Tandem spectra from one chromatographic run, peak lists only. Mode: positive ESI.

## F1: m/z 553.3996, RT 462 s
- STRONG (> 15 %): 313.1828 / 550.6245 / 551.6324
- WEAK (≤ 15 %): 109.0985 / 263.1978 / 287.1923 / 298.3602 / 312.1850 / 314.1834 / 315.1755 / 350.3314 / 350.7610 / 551.4005 / 553.3931

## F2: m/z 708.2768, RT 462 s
- STRONG (> 15 %): 651.2059 / 667.2400 / 668.2437 / 669.2349 / 670.2385
- WEAK (≤ 15 %): 317.0367 / 383.0838 / 384.0873 / 385.0812 / 415.1073 / 433.1211 / 652.2114 / 653.2087 / 685.2473

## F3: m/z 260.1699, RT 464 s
- STRONG (> 15 %): 146.0599 / 147.0698 / 175.0627 / 176.0676 / 186.0554 / 188.0732 / 258.1425
- WEAK (≤ 15 %): 119.0765 / 142.0616 / 148.0690 / 158.0622 / 159.0663 / 172.0761 / 187.0539

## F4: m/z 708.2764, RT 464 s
- STRONG (> 15 %): 651.2068 / 667.2410 / 668.2443 / 669.2331
- WEAK (≤ 15 %): 299.0305 / 317.0430 / 333.0500 / 383.0804 / 433.1177 / 435.1246 / 652.2122 / 670.2345 / 671.2190 / 685.2407

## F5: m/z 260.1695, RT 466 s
- STRONG (> 15 %): 175.0621 / 176.0663 / 188.0698
- WEAK (≤ 15 %): 130.0618 / 146.0570 / 147.0688 / 159.0674 / 162.0529 / 172.0780 / 186.0586 / 189.0813 / 200.1050 / 202.0788 / 258.1472

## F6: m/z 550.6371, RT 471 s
- STRONG (> 15 %): 550.6292
- WEAK (≤ 15 %): 158.9611 / 211.1407 / 286.1238 / 298.3424 / 299.3568 / 312.1800 / 313.1855 / 327.1999 / 357.2132 / 443.5210 / 473.0872

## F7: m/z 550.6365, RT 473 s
- STRONG (> 15 %): 313.1805 / 550.6318
- WEAK (≤ 15 %): 252.1046 / 261.1717 / 270.1895 / 288.1970 / 289.2042 / 298.3482 / 299.3578 / 340.1338 / 381.1024 / 548.5988

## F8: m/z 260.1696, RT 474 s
- STRONG (> 15 %): 147.0697 / 175.0619
- WEAK (≤ 15 %): 130.0668 / 133.0540 / 146.0599 / 155.0626 / 159.0699 / 162.0529 / 174.0541 / 176.0676 / 186.0735 / 188.0718 / 189.0749 / 258.1489

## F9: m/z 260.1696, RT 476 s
- STRONG (> 15 %): 146.0599 / 147.0656 / 159.0656 / 175.0620
- WEAK (≤ 15 %): 118.0833 / 131.0690 / 148.0714 / 158.0612 / 176.0637 / 186.0587 / 188.0674 / 189.0755 / 200.0694 / 258.1532

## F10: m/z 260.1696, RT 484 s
- STRONG (> 15 %): 175.0639 / 188.0705 / 260.1658
- WEAK (≤ 15 %): 146.0614 / 147.0658 / 159.0646 / 162.0539 / 172.0730 / 173.0336 / 176.0647 / 186.0616 / 187.0603 / 189.0743 / 201.0756

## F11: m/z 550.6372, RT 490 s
- STRONG (> 15 %): 162.9471 / 269.0695 / 298.3525 / 298.7557 / 304.1230

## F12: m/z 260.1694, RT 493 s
- STRONG (> 15 %): 147.0676 / 175.0616
- WEAK (≤ 15 %): 110.0721 / 130.0641 / 133.0541 / 146.0002 / 146.0585 / 161.0484 / 174.0518 / 176.0694 / 186.0548 / 188.0701 / 189.0782 / 258.1509

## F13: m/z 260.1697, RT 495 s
- STRONG (> 15 %): 146.0586 / 147.0659 / 175.0606 / 176.0653 / 188.0682
- WEAK (≤ 15 %): 88.0077 / 92.0471 / 159.0813 / 161.0482 / 172.0896 / 186.0603 / 187.0605 / 189.0682 / 258.1504

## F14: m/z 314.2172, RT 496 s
- STRONG (> 15 %): 141.1354 / 146.0645 / 147.0571 / 158.0613 / 159.0645 / 161.0725 / 171.0677 / 175.0635 / 186.0548 / 189.0751 / 202.0787 / 211.0096 / 297.2032 / 312.2004

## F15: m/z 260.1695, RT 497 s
- STRONG (> 15 %): 147.0674 / 175.0638 / 186.0532 / 188.0717
- WEAK (≤ 15 %): 133.0538 / 146.0615 / 148.0760 / 172.0693 / 176.0663 / 185.0994 / 189.0807 / 201.0739 / 202.0851 / 204.0950

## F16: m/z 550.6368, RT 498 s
- STRONG (> 15 %): 259.1144 / 270.1882 / 288.2032 / 297.3457 / 298.3438 / 299.3531

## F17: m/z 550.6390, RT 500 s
- STRONG (> 15 %): 190.9813 / 207.0832 / 260.1514 / 268.1591 / 286.0244 / 288.1953 / 289.1808 / 296.3351 / 298.3533 / 298.8751 / 299.3617 / 357.1738 / 376.3987 / 481.2558

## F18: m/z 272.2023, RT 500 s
- STRONG (> 15 %): 159.0677 / 175.0624 / 176.0720 / 184.0771 / 185.0844 / 270.1860 / 272.1991
- WEAK (≤ 15 %): 168.0793 / 172.0740 / 186.0833 / 201.1189 / 224.1229 / 258.1505 / 270.3086

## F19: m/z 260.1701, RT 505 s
- STRONG (> 15 %): 175.0622 / 188.0717
- WEAK (≤ 15 %): 130.0641 / 133.0573 / 146.0570 / 147.0630 / 148.0739 / 159.0689 / 174.0571 / 176.0657 / 186.0568 / 189.0783 / 214.1230 / 258.1516

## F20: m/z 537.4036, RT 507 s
- STRONG (> 15 %): 229.0463 / 320.8539 / 333.1753 / 344.8641 / 360.8596 / 369.1982 / 386.1712 / 421.0975 / 508.2653 / 535.2861

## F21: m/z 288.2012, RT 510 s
- STRONG (> 15 %): 146.0628 / 159.0673 / 175.0655 / 186.0595 / 188.0707 / 214.0899 / 286.1820
- WEAK (≤ 15 %): 133.0549 / 147.0631 / 176.0653 / 200.0737 / 201.0847 / 212.0959 / 257.1300

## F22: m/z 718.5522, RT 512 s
- STRONG (> 15 %): 265.2493 / 313.2831 / 575.5054 / 577.5253 / 578.5303 / 579.5310
- WEAK (≤ 15 %): 98.1065 / 113.1027 / 239.2292 / 282.2774 / 339.2836 / 352.8901 / 492.9939 / 576.4951

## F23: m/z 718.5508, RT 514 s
- STRONG (> 15 %): 577.5186 / 578.5221
- WEAK (≤ 15 %): 95.0895 / 164.0070 / 237.2177 / 239.2331 / 240.2390 / 265.2651 / 282.2835 / 339.2821 / 495.0043 / 575.5111 / 576.5046 / 579.5220

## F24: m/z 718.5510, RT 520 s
- STRONG (> 15 %): 313.2717 / 575.5023 / 577.5159 / 578.5216
- WEAK (≤ 15 %): 93.0838 / 97.1011 / 121.1088 / 265.2521 / 266.2645 / 282.2778 / 308.2927 / 339.3037 / 576.5052 / 579.5231

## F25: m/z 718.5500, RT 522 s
- STRONG (> 15 %): 239.2381 / 265.2560 / 282.2756 / 575.5024 / 577.5226 / 578.5216
- WEAK (≤ 15 %): 81.0703 / 110.1061 / 111.1183 / 137.1365 / 247.2513 / 313.2650 / 576.5182 / 579.5198

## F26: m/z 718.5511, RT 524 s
- STRONG (> 15 %): 109.1047 / 265.2541 / 575.5010 / 577.5176 / 578.5151
- WEAK (≤ 15 %): 95.0865 / 97.1046 / 107.0902 / 124.1292 / 239.2399 / 308.2929 / 313.2785 / 339.2885 / 576.5099

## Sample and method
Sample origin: Pseudomonas aeruginosa
Instrument: microTOF LC
Preparation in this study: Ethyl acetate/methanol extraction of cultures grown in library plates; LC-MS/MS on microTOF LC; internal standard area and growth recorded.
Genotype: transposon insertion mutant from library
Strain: PA14
Extract: ethyl acetate/methanol
Title: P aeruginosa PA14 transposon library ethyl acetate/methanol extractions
